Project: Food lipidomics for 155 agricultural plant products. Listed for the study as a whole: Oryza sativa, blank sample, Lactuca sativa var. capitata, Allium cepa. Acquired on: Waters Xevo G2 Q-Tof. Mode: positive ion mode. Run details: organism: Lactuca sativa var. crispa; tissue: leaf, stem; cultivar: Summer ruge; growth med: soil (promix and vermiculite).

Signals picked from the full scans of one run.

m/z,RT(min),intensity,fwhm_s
169.132,5.01,4.5e2,14
569.434,5.03,1.2e3,16
810.600,5.03,1.1e3,13
714.510,5.03,1.1e3,40
816.662,5.03,1.0e3,16
843.595,5.03,9.2e2,8
611.467,5.03,8.3e2,8
817.628,5.03,8.0e2,14
796.564,5.03,7.2e2,7
852.656,5.03,6.1e2,9
614.472,5.03,3.2e2,9
926.543,5.06,1.2e3,11
924.539,5.06,9.3e2,14
923.553,5.06,5.4e2,9
992.612,5.06,3.6e2,11
624.559,5.10,1.5e3,8
433.367,5.10,1.1e3,8
690.506,5.10,1.0e3,12
581.471,5.10,7.3e2,7
838.600,5.10,4.6e2,10
549.398,5.10,3.7e2,12
839.615,5.10,3.3e2,14
149.024,5.13,6.2e2,12
688.485,5.13,4.1e2,11
1215.837,5.17,6.6e2,14
894.324,5.23,8.7e2,9
1463.990,5.23,4.3e2,7
896.418,5.25,1.2e3,7
1464.983,5.25,7.8e2,7
1000.749,5.25,4.7e2,7
903.587,5.27,3.8e2,7
597.461,5.27,3.4e2,14
659.593,5.29,1.1e3,7
568.425,5.29,7.8e2,14
940.553,5.29,5.7e2,12
955.631,5.32,1.2e3,11
761.602,5.36,6.1e2,15
391.282,5.39,1.5e3,20
717.563,5.39,1.1e3,12
188.959,5.39,9.9e2,75
